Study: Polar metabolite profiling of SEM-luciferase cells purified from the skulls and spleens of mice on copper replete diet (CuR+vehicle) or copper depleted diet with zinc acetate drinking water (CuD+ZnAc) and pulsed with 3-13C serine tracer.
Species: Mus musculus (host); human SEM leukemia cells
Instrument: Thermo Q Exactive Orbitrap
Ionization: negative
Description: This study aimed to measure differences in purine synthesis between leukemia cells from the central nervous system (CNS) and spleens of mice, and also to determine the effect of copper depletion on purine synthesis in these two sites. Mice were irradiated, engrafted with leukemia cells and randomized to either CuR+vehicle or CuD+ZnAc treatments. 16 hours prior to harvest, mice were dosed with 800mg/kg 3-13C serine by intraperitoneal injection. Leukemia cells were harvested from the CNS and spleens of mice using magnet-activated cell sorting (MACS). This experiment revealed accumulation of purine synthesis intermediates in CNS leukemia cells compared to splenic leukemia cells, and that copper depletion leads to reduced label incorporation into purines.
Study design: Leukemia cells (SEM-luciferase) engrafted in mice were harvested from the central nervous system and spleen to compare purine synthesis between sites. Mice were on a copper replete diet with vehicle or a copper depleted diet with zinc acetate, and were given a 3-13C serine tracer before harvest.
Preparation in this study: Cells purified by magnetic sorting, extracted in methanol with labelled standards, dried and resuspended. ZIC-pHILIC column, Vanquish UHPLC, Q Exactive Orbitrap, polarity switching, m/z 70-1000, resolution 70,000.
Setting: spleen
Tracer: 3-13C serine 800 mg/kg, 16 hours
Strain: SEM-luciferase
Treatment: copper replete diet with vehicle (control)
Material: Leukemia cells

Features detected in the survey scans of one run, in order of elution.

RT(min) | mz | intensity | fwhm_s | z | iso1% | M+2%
0.06 | 98.949 | 2.7e5 | 16 | - | - | -
0.30 | 334.898 | 2.4e5 | 93 | - | - | -
0.46 | 135.946 | 3.5e6 | 5 | - | - | -
0.65 | 400.870 | 1.9e5 | 89 | - | - | -
0.67 | 135.946 | 3.7e6 | 13 | - | - | -
0.69 | 132.057 | 6.9e5 | 5 | - | - | -
0.69 | 107.037 | 5.0e5 | 5 | - | - | -
0.69 | 148.052 | 4.0e5 | 5 | - | - | -
0.69 | 163.063 | 3.9e5 | 8 | - | - | -
0.69 | 145.052 | 3.5e5 | 5 | - | - | -
0.69 | 121.052 | 3.2e5 | 5 | - | - | -
0.69 | 175.063 | 2.7e5 | 6 | - | - | -
0.69 | 134.036 | 2.6e5 | 8 | - | - | -
0.69 | 122.036 | 2.4e5 | 6 | - | - | -
0.69 | 157.052 | 2.2e5 | 5 | - | - | -
0.69 | 130.042 | 2.0e5 | 8 | - | - | -
0.69 | 189.079 | 1.8e5 | 8 | - | - | -
0.69 | 202.074 | 1.6e5 | 9 | - | - | -
0.75 | 228.013 | 1.6e5 | 19 | - | - | -
0.81 | 135.946 | 4.0e6 | 8 | - | - | -
0.91 | 114.937 | 2.9e5 | 13 | - | - | -
0.91 | 140.979 | 2.7e5 | 96 | - | - | -
0.93 | 132.057 | 7.6e5 | 5 | - | - | -
0.93 | 107.037 | 6.0e5 | 6 | - | - | -
0.93 | 163.063 | 4.0e5 | 5 | - | - | -
0.93 | 121.052 | 3.4e5 | 5 | - | - | -
0.93 | 232.925 | 2.9e5 | 6 | - | - | -
0.93 | 134.036 | 2.6e5 | 5 | - | - | -
0.93 | 175.063 | 2.3e5 | 5 | - | - | -
0.93 | 122.036 | 2.1e5 | 5 | - | - | -
1.06 | 106.041 | 2.2e6 | 5 | - | - | -
1.06 | 132.057 | 1.1e6 | 5 | - | - | -
1.06 | 107.037 | 1.0e6 | 5 | - | - | -
1.06 | 163.063 | 7.1e5 | 5 | - | - | -
1.06 | 148.052 | 6.2e5 | 5 | - | - | -
1.06 | 121.052 | 5.4e5 | 5 | - | - | -
1.06 | 171.068 | 5.0e5 | 5 | - | - | -
1.06 | 134.036 | 4.6e5 | 5 | - | - | -
1.06 | 166.958 | 4.2e5 | 83 | - | - | -
1.06 | 175.063 | 3.9e5 | 6 | - | - | -
1.06 | 122.036 | 3.8e5 | 5 | - | - | -
1.06 | 157.052 | 3.7e5 | 5 | - | - | -
1.06 | 114.937 | 3.4e5 | 18 | - | - | -
1.06 | 159.068 | 3.3e5 | 5 | - | - | -
1.06 | 189.079 | 2.9e5 | 4 | - | - | -
1.06 | 133.052 | 2.9e5 | 5 | - | - | -
1.06 | 118.041 | 2.7e5 | 5 | - | - | -
1.06 | 202.074 | 2.6e5 | 7 | - | - | -
1.06 | 130.041 | 2.5e5 | 6 | - | - | -
1.06 | 184.969 | 2.5e5 | 85 | - | - | -
1.06 | 108.021 | 2.4e5 | 8 | - | - | -
1.06 | 162.068 | 2.3e5 | 7 | - | - | -
1.06 | 186.079 | 2.2e5 | 8 | - | - | -
1.06 | 198.079 | 2.1e5 | 7 | - | - | -
1.06 | 232.925 | 1.9e5 | 6 | - | - | -
1.06 | 121.041 | 1.8e5 | 5 | - | - | -
1.08 | 135.946 | 4.4e6 | 19 | - | - | -
1.08 | 122.968 | 8.8e5 | 91 | - | - | -
1.08 | 228.933 | 6.3e5 | 93 | - | - | -
1.10 | 125.900 | 2.8e5 | 14 | - | - | -
1.16 | 85.005 | 1.0e6 | 15 | - | - | -
1.16 | 132.057 | 6.5e5 | 5 | - | - | -
1.16 | 107.037 | 4.3e5 | 5 | - | - | -
1.16 | 163.063 | 4.3e5 | 5 | - | - | -
1.16 | 121.052 | 3.1e5 | 5 | - | - | -
1.16 | 133.052 | 2.6e5 | 7 | - | - | -
1.20 | 162.961 | 1.1e6 | 87 | - | - | -
1.20 | 188.940 | 4.3e5 | 83 | - | - | -
1.20 | 144.976 | 2.5e5 | 83 | - | - | -
1.20 | 294.905 | 2.2e5 | 90 | - | - | -
1.22 | 80.965 | 2.2e6 | 33 | - | - | -
1.26 | 80.012 | 7.4e5 | 168 | - | - | -
1.30 | 135.946 | 4.3e6 | 6 | - | - | -
1.30 | 114.937 | 3.1e5 | 6 | - | - | -
1.37 | 125.900 | 2.7e5 | 19 | - | - | -
1.41 | 204.914 | 2.5e5 | 77 | - | - | -
1.47 | 132.057 | 8.1e5 | 5 | - | - | -
1.47 | 107.037 | 7.6e5 | 6 | - | - | -
1.47 | 163.063 | 4.2e5 | 5 | - | - | -
1.47 | 121.052 | 4.0e5 | 5 | - | - | -
1.47 | 125.900 | 2.8e5 | 8 | - | - | -
1.47 | 175.063 | 2.4e5 | 8 | - | - | -
1.47 | 185.083 | 1.6e5 | 61 | - | - | -
1.55 | 80.965 | 2.4e6 | 100 | - | - | -
1.55 | 351.013 | 2.8e5 | 88 | - | - | -
1.59 | 106.041 | 3.3e6 | 5 | - | - | -
1.59 | 132.057 | 1.1e6 | 5 | - | - | -
1.59 | 107.037 | 8.0e5 | 6 | - | - | -
1.59 | 163.063 | 7.6e5 | 6 | - | - | -
1.59 | 148.052 | 6.7e5 | 5 | - | - | -
1.59 | 145.052 | 6.3e5 | 5 | - | - | -
1.59 | 171.068 | 5.7e5 | 5 | - | - | -
1.59 | 175.063 | 4.2e5 | 6 | - | - | -
1.59 | 157.052 | 3.8e5 | 6 | - | - | -
1.59 | 134.036 | 3.8e5 | 5 | - | - | -
1.59 | 121.052 | 3.5e5 | 6 | - | - | -
1.59 | 120.057 | 3.2e5 | 12 | - | - | -
1.59 | 122.036 | 3.2e5 | 6 | - | - | -
1.59 | 130.041 | 2.8e5 | 10 | - | - | -
1.59 | 173.083 | 2.6e5 | 7 | - | - | -
1.59 | 162.068 | 2.4e5 | 5 | - | - | -
1.59 | 95.025 | 2.4e5 | 6 | - | - | -
1.59 | 189.078 | 2.4e5 | 6 | - | - | -
1.59 | 187.062 | 2.3e5 | 8 | - | - | -
1.59 | 124.052 | 2.2e5 | 29 | - | - | -
1.59 | 123.057 | 2.2e5 | 47 | - | - | -
1.59 | 133.052 | 2.2e5 | 7 | - | - | -
1.59 | 82.041 | 2.1e5 | 12 | - | - | -
1.59 | 173.046 | 1.8e5 | 36 | - | - | -
1.59 | 297.884 | 1.6e5 | 40 | - | - | -
1.63 | 295.886 | 2.4e5 | 35 | - | - | -
1.63 | 226.997 | 1.6e5 | 35 | - | - | -
1.65 | 845.540 | 5.4e5 | 9 | 1 | 50 | -
1.65 | 869.539 | 4.6e5 | 8 | 1 | 50 | -
1.65 | 404.763 | 3.9e5 | 7 | 2 | 56 | -
1.65 | 325.168 | 3.1e5 | 6 | - | - | -
1.65 | 416.763 | 2.3e5 | 6 | - | - | -
1.65 | 341.208 | 1.8e5 | 53 | - | - | -
1.65 | 158.127 | 1.6e5 | 53 | - | - | -
1.67 | 810.535 | 3.3e6 | 8 | 1 | 58 | -
1.67 | 786.536 | 2.9e6 | 8 | 1 | 51 | -
1.67 | 175.025 | 2.5e6 | 168 | - | - | -
1.67 | 773.541 | 2.5e6 | 8 | 1 | 56 | -
1.67 | 883.541 | 2.5e6 | 9 | 1 | 53 | -
1.67 | 465.306 | 2.2e6 | 8 | 1 | 38 | -
1.67 | 788.553 | 2.2e6 | 9 | 1 | 52 | 19
1.67 | 769.510 | 2.0e6 | 9 | 1 | 52 | -
1.67 | 834.535 | 2.0e6 | 8 | 1 | 75 | -
1.67 | 795.524 | 2.0e6 | 8 | 1 | 53 | -
1.67 | 797.540 | 1.9e6 | 8 | 1 | 44 | 17
1.67 | 819.523 | 1.6e6 | 7 | 1 | 42 | -
1.67 | 793.509 | 1.5e6 | 8 | 1 | 46 | -
1.67 | 808.519 | 1.4e6 | 9 | 1 | 46 | -
1.67 | 782.504 | 1.4e6 | 9 | 1 | 51 | -
1.67 | 821.538 | 1.2e6 | 7 | 1 | 56 | -
1.67 | 857.526 | 1.2e6 | 9 | 1 | 66 | -
1.67 | 817.509 | 1.2e6 | 9 | 1 | 51 | -
1.67 | 861.557 | 1.1e6 | 10 | 1 | 45 | 23
1.67 | 462.258 | 9.6e5 | 8 | 2 | 54 | -
1.67 | 832.518 | 9.1e5 | 8 | - | - | -
1.67 | 806.504 | 8.7e5 | 9 | 1 | 55 | -
1.67 | 859.541 | 7.2e5 | 12 | 1 | 67 | -
1.67 | 843.524 | 6.2e5 | 9 | 1 | 64 | -
1.67 | 841.510 | 6.1e5 | 10 | 1 | 53 | -
1.67 | 760.521 | 5.9e5 | 8 | 1 | 43 | -
1.67 | 867.524 | 5.2e5 | 9 | 1 | 52 | -
1.67 | 838.567 | 5.2e5 | 12 | 1 | 70 | -
1.67 | 907.539 | 4.4e5 | 6 | 1 | 53 | -
1.67 | 865.510 | 4.3e5 | 8 | 1 | 50 | -
1.67 | 332.175 | 3.5e5 | 10 | - | - | -
1.67 | 98.398 | 2.7e5 | 7 | - | - | -
1.67 | 871.552 | 2.6e5 | 6 | - | - | -
1.67 | 847.554 | 2.5e5 | 6 | - | - | -
1.67 | 101.036 | 2.4e5 | 75 | - | - | -
1.67 | 353.217 | 2.4e5 | 37 | - | - | -
1.67 | 475.265 | 2.3e5 | 7 | - | - | -
1.67 | 855.509 | 2.2e5 | 5 | - | - | -
1.67 | 98.396 | 2.1e5 | 7 | - | - | -
1.67 | 854.506 | 2.0e5 | 5 | - | - | -
1.67 | 83.061 | 1.9e5 | 5 | - | - | -
1.67 | 337.186 | 1.6e5 | 62 | - | - | -
1.68 | 771.525 | 2.3e6 | 8 | 1 | 47 | -
1.68 | 745.508 | 1.1e6 | 8 | 1 | 57 | -
1.68 | 461.251 | 1.1e6 | 12 | 2 | 51 | -
1.68 | 654.306 | 9.5e5 | 10 | 1 | 32 | -
1.68 | 833.522 | 8.0e5 | 9 | - | - | -
1.68 | 722.518 | 7.7e5 | 41 | - | - | -
1.68 | 484.307 | 7.4e5 | 8 | - | - | -
1.68 | 830.504 | 5.5e5 | 7 | 1 | 62 | -
1.68 | 881.525 | 4.1e5 | 8 | 1 | 58 | -
1.68 | 381.245 | 4.0e5 | 7 | - | - | -
1.68 | 277.107 | 2.7e5 | 7 | - | - | -
1.68 | 534.304 | 2.5e5 | 7 | - | - | -
1.68 | 758.504 | 2.4e5 | 9 | - | - | -
1.68 | 856.518 | 2.1e5 | 6 | - | - | -
1.68 | 167.018 | 1.8e5 | 57 | - | - | -
1.68 | 791.492 | 1.6e5 | 7 | - | - | -
1.70 | 627.504 | 2.3e6 | 13 | 1 | 38 | 12
1.70 | 764.529 | 1.6e6 | 34 | 1 | 55 | -
1.70 | 473.284 | 1.4e6 | 15 | 1 | 33 | -
1.70 | 738.513 | 9.1e5 | 44 | 1 | 68 | -
1.70 | 615.174 | 6.1e5 | 11 | 1 | 57 | -
1.70 | 285.087 | 5.6e5 | 10 | - | - | -
1.70 | 307.082 | 5.6e5 | 7 | - | - | -
1.70 | 421.228 | 4.4e5 | 7 | - | - | -
1.70 | 645.172 | 4.2e5 | 15 | - | - | -
1.70 | 337.313 | 4.2e5 | 20 | - | - | -
1.70 | 945.362 | 4.0e5 | 7 | 1 | 61 | -
1.70 | 570.129 | 3.7e5 | 18 | - | - | -
1.70 | 392.762 | 3.5e5 | 8 | - | - | -
1.70 | 321.212 | 2.8e5 | 6 | - | - | -
1.70 | 273.128 | 2.8e5 | 9 | - | - | -
1.70 | 695.471 | 2.6e5 | 6 | - | - | -
1.72 | 309.281 | 2.2e6 | 15 | 1 | 29 | -
1.72 | 265.149 | 1.4e6 | 26 | 1 | 15 | -
1.72 | 766.547 | 1.4e6 | 68 | - | - | -
1.72 | 892.577 | 6.6e5 | 42 | - | - | -
1.72 | 742.543 | 6.4e5 | 47 | - | - | -
1.72 | 365.344 | 3.7e5 | 18 | - | - | -
1.72 | 367.230 | 3.6e5 | 6 | - | - | -
1.72 | 353.201 | 2.9e5 | 7 | - | - | -
1.72 | 228.161 | 2.5e5 | 48 | - | - | -
1.72 | 671.469 | 2.5e5 | 8 | - | - | -
1.72 | 359.297 | 2.4e5 | 8 | - | - | -
1.72 | 363.328 | 2.2e5 | 7 | - | - | -
1.74 | 538.156 | 4.1e6 | 24 | 1 | 35 | -
1.74 | 297.154 | 3.8e6 | 140 | - | - | -
1.74 | 303.234 | 2.9e6 | 19 | 1 | 21 | -
1.74 | 870.593 | 2.3e6 | 69 | 1 | 45 | 26
1.74 | 368.072 | 1.7e6 | 22 | - | - | -
1.74 | 307.265 | 1.4e6 | 18 | 1 | 34 | -
1.74 | 847.598 | 1.3e6 | 78 | - | - | -
1.74 | 297.245 | 1.0e6 | 31 | - | - | -
1.74 | 85.005 | 9.9e5 | 49 | - | - | -
1.74 | 828.581 | 7.0e5 | 55 | 1 | 81 | -
1.74 | 762.514 | 6.9e5 | 31 | 1 | 56 | -
1.74 | 740.527 | 6.6e5 | 56 | 1 | 51 | -
1.74 | 299.260 | 6.4e5 | 25 | - | - | -
1.74 | 328.287 | 6.1e5 | 11 | - | - | -
1.74 | 333.281 | 5.8e5 | 13 | - | - | -
1.74 | 282.281 | 5.0e5 | 15 | - | - | -
1.74 | 311.297 | 4.8e5 | 17 | - | - | -
1.74 | 335.297 | 3.5e5 | 8 | - | - | -
1.74 | 299.150 | 3.2e5 | 33 | - | - | -
1.74 | 326.271 | 3.1e5 | 9 | - | - | -
1.74 | 737.152 | 2.9e5 | 6 | - | - | -
1.74 | 481.248 | 2.5e5 | 10 | - | - | -
1.74 | 405.770 | 1.6e5 | 7 | - | - | -
1.74 | 125.901 | 1.6e5 | 13 | - | - | -
1.76 | 425.996 | 4.3e6 | 23 | - | - | -
1.76 | 331.265 | 3.3e6 | 11 | 1 | 29 | -
1.76 | 848.011 | 2.6e6 | 21 | 1 | 51 | 21
1.76 | 866.563 | 2.3e6 | 33 | - | - | -
1.76 | 305.250 | 1.9e6 | 13 | 1 | 24 | -
1.76 | 327.234 | 1.8e6 | 10 | 1 | 31 | -
1.76 | 269.249 | 1.6e6 | 19 | - | - | -
1.76 | 329.250 | 1.3e6 | 14 | 1 | 28 | -
1.76 | 248.081 | 1.1e6 | 11 | 2 | 30 | -
1.76 | 336.022 | 8.5e5 | 7 | - | - | -
1.76 | 816.545 | 8.5e5 | 37 | - | - | -
1.76 | 369.982 | 8.3e5 | 8 | - | - | -
1.76 | 284.260 | 6.4e5 | 17 | - | - | -
1.76 | 268.984 | 6.0e5 | 7 | - | - | -
1.76 | 368.269 | 4.3e5 | 17 | - | - | -
1.76 | 267.234 | 4.2e5 | 19 | - | - | -
1.76 | 456.965 | 4.0e5 | 7 | - | - | -
1.76 | 277.218 | 3.6e5 | 10 | - | - | -
1.76 | 509.290 | 3.6e5 | 16 | - | - | -
1.76 | 507.275 | 3.6e5 | 11 | - | - | -
1.76 | 849.611 | 2.3e5 | 7 | - | - | -
1.76 | 856.612 | 2.1e5 | 11 | - | - | -
1.76 | 182.989 | 1.7e5 | 37 | - | - | -
1.78 | 332.007 | 3.8e6 | 22 | - | - | -
1.78 | 382.007 | 2.9e6 | 23 | - | - | -
1.78 | 506.980 | 1.6e6 | 22 | - | - | -
1.78 | 485.994 | 1.1e6 | 25 | - | - | -
1.78 | 260.993 | 1.0e6 | 22 | - | - | -
1.78 | 423.036 | 6.8e5 | 23 | - | - | -
1.78 | 388.063 | 6.3e5 | 18 | - | - | -
1.78 | 456.941 | 5.5e5 | 22 | - | - | -
1.78 | 854.598 | 5.3e5 | 13 | - | - | -
1.78 | 524.301 | 4.9e5 | 10 | - | - | -
1.78 | 327.192 | 4.6e5 | 78 | - | - | -
1.78 | 363.979 | 4.6e5 | 22 | - | - | -
1.78 | 295.265 | 3.8e5 | 9 | - | - | -
1.78 | 795.562 | 3.5e5 | 16 | - | - | -
1.78 | 673.486 | 3.5e5 | 23 | - | - | -
1.78 | 806.596 | 2.6e5 | 8 | - | - | -
1.80 | 253.218 | 4.3e6 | 17 | 1 | 18 | -
1.80 | 818.561 | 4.1e6 | 70 | 1 | 53 | -
1.80 | 820.577 | 4.0e6 | 75 | 1 | 58 | -
1.80 | 844.578 | 3.8e6 | 71 | 1 | 47 | -
1.80 | 846.594 | 2.6e6 | 76 | - | - | -
1.80 | 251.097 | 2.2e6 | 18 | - | - | -
1.80 | 391.026 | 1.6e6 | 22 | 1 | 23 | -
1.80 | 276.988 | 1.5e6 | 24 | - | - | -
1.80 | 275.980 | 1.5e6 | 22 | - | - | -
1.80 | 792.545 | 1.5e6 | 55 | 1 | 40 | -
1.80 | 241.218 | 1.5e6 | 16 | 1 | 23 | -
1.80 | 269.213 | 1.2e6 | 34 | - | - | -
1.80 | 348.039 | 7.7e5 | 9 | - | - | -
1.80 | 224.003 | 7.4e5 | 22 | - | - | -
1.80 | 447.136 | 7.3e5 | 22 | - | - | -
1.80 | 890.562 | 6.7e5 | 36 | - | - | -
1.80 | 337.014 | 5.6e5 | 26 | - | - | -
1.80 | 350.017 | 5.4e5 | 24 | - | - | -
1.80 | 599.323 | 5.1e5 | 16 | - | - | -
1.80 | 671.390 | 5.0e5 | 16 | - | - | -
1.80 | 277.145 | 4.6e5 | 37 | - | - | -
1.80 | 382.999 | 4.0e5 | 17 | - | - | -
1.80 | 209.086 | 3.8e5 | 11 | - | - | -
1.80 | 313.176 | 3.6e5 | 24 | - | - | -
1.80 | 341.061 | 3.4e5 | 18 | - | - | -
1.80 | 241.073 | 3.4e5 | 8 | - | - | -
1.80 | 298.248 | 2.8e5 | 16 | - | - | -
1.80 | 139.023 | 2.7e5 | 18 | - | - | -
1.80 | 135.046 | 2.6e5 | 23 | - | - | -
1.80 | 174.017 | 2.2e5 | 14 | - | - | -
1.80 | 555.276 | 2.1e5 | 9 | - | - | -
1.82 | 868.578 | 2.7e6 | 68 | 1 | 57 | -
1.82 | 199.171 | 2.0e6 | 28 | - | - | -
1.82 | 367.266 | 1.4e6 | 13 | - | - | -
1.82 | 798.254 | 7.4e5 | 18 | 1 | 41 | -
1.82 | 213.187 | 7.0e5 | 24 | - | - | -
1.82 | 627.364 | 6.1e5 | 9 | - | - | -
1.82 | 583.336 | 5.7e5 | 9 | - | - | -
1.82 | 312.292 | 4.9e5 | 29 | - | - | -
1.82 | 123.015 | 4.8e5 | 33 | - | - | -
1.82 | 168.967 | 4.6e5 | 22 | - | - | -
1.82 | 195.140 | 4.3e5 | 23 | - | - | -
1.82 | 715.417 | 4.2e5 | 15 | - | - | -
1.82 | 895.595 | 3.9e5 | 15 | - | - | -
1.82 | 384.058 | 3.7e5 | 15 | - | - | -
1.82 | 699.501 | 3.3e5 | 9 | - | - | -
1.82 | 311.151 | 3.0e5 | 18 | - | - | -
1.82 | 91.717 | 2.9e5 | 18 | - | - | -
1.82 | 144.976 | 2.5e5 | 6 | - | - | -
1.84 | 867.566 | 1.2e6 | 36 | - | - | -
1.84 | 539.308 | 7.1e5 | 17 | - | - | -
1.84 | 619.293 | 6.2e5 | 17 | - | - | -
1.84 | 114.937 | 5.6e5 | 58 | - | - | -
1.84 | 495.283 | 5.4e5 | 7 | - | - | -
1.84 | 314.952 | 4.4e5 | 29 | - | - | -
1.84 | 817.548 | 3.7e5 | 42 | - | - | -
1.84 | 536.506 | 3.6e5 | 26 | - | - | -
1.84 | 451.257 | 3.2e5 | 17 | - | - | -
1.84 | 404.119 | 3.2e5 | 17 | - | - | -
1.84 | 112.987 | 3.1e5 | 16 | - | - | -
1.84 | 93.621 | 2.4e5 | 8 | - | - | -
1.86 | 763.567 | 1.4e6 | 73 | 1 | 69 | -
1.86 | 478.296 | 3.8e5 | 25 | - | - | -
1.86 | 179.018 | 3.1e5 | 24 | - | - | -
1.86 | 330.136 | 2.7e5 | 10 | - | - | -
1.86 | 267.161 | 2.6e5 | 9 | - | - | -
1.88 | 482.256 | 1.1e6 | 26 | 2 | 59 | -
1.88 | 368.573 | 8.5e5 | 21 | - | - | -
1.88 | 894.592 | 6.9e5 | 17 | - | - | -
1.88 | 166.015 | 3.5e5 | 44 | - | - | -
1.88 | 247.171 | 3.4e5 | 18 | - | - | -
1.88 | 311.224 | 3.3e5 | 26 | - | - | -
1.88 | 914.560 | 2.7e5 | 23 | - | - | -
1.88 | 873.610 | 2.5e5 | 16 | - | - | -
1.88 | 131.072 | 2.1e5 | 21 | - | - | -
1.89 | 212.003 | 9.3e5 | 32 | - | - | -
1.89 | 271.229 | 7.9e5 | 29 | - | - | -
1.89 | 554.134 | 6.8e5 | 25 | - | - | -
1.89 | 243.197 | 4.5e5 | 18 | - | - | -
1.89 | 239.060 | 4.5e5 | 19 | - | - | -
1.89 | 290.992 | 3.8e5 | 29 | - | - | -
1.89 | 250.146 | 3.3e5 | 22 | - | - | -
1.89 | 500.279 | 3.1e5 | 10 | - | - | -
1.89 | 229.182 | 2.7e5 | 7 | - | - | -
1.89 | 714.513 | 2.1e5 | 6 | - | - | -
1.91 | 265.030 | 2.8e6 | 24 | - | - | -
1.91 | 423.022 | 1.4e6 | 22 | - | - | -
1.91 | 379.028 | 1.0e6 | 22 | - | - | -
1.91 | 185.969 | 8.7e5 | 26 | - | - | -
1.91 | 244.009 | 7.6e5 | 21 | - | - | -
1.91 | 249.150 | 6.7e5 | 28 | - | - | -
1.91 | 151.982 | 4.3e5 | 21 | - | - | -
1.91 | 423.233 | 3.7e5 | 10 | - | - | -
1.91 | 422.768 | 3.2e5 | 9 | - | - | -
1.91 | 101.036 | 3.1e5 | 53 | - | - | -
1.91 | 350.308 | 2.9e5 | 23 | - | - | -
1.91 | 270.216 | 2.6e5 | 28 | - | - | -
1.91 | 200.174 | 2.6e5 | 23 | - | - | -
1.93 | 295.156 | 5.1e5 | 24 | - | - | -
1.93 | 574.133 | 4.5e5 | 21 | - | - | -
1.93 | 293.141 | 4.4e5 | 75 | - | - | -
1.93 | 273.479 | 4.1e5 | 13 | - | - | -
1.93 | 452.280 | 3.5e5 | 26 | - | - | -
1.93 | 132.930 | 3.3e5 | 75 | - | - | -
1.95 | 364.988 | 2.5e6 | 25 | - | - | -
1.95 | 409.238 | 7.4e5 | 23 | - | - | -
1.95 | 350.985 | 5.8e5 | 13 | - | - | -
1.95 | 338.108 | 5.7e5 | 22 | - | - | -
1.95 | 241.182 | 5.7e5 | 24 | - | - | -
1.95 | 503.974 | 4.4e5 | 15 | - | - | -
1.95 | 633.374 | 4.2e5 | 16 | - | - | -
1.95 | 383.010 | 3.6e5 | 22 | - | - | -
1.95 | 830.595 | 3.5e5 | 13 | - | - | -
1.95 | 295.229 | 3.4e5 | 31 | - | - | -
1.95 | 551.957 | 3.3e5 | 13 | - | - | -
1.95 | 477.308 | 3.3e5 | 13 | - | - | -
1.95 | 436.285 | 3.2e5 | 16 | - | - | -
1.95 | 356.119 | 2.9e5 | 15 | - | - | -
1.95 | 505.972 | 2.5e5 | 9 | - | - | -
1.95 | 474.287 | 2.0e5 | 8 | - | - | -
1.97 | 454.970 | 4.4e6 | 22 | 1 | 22 | 25
1.97 | 257.982 | 4.4e6 | 5 | 1 | 17 | 28
1.97 | 349.010 | 3.3e6 | 23 | - | - | -
1.97 | 584.360 | 2.8e6 | 23 | 1 | 32 | -
1.97 | 106.041 | 2.7e6 | 7 | - | - | -
1.97 | 408.982 | 2.0e6 | 23 | 1 | 24 | 23
1.97 | 351.980 | 2.0e6 | 22 | 1 | 22 | 10
1.97 | 352.972 | 1.3e6 | 23 | 1 | 16 | -
1.97 | 556.168 | 1.2e6 | 19 | 1 | 25 | -
1.97 | 172.958 | 1.2e6 | 8 | - | - | -
1.97 | 420.035 | 1.2e6 | 24 | 1 | 36 | -
1.97 | 180.013 | 1.2e6 | 23 | - | - | -
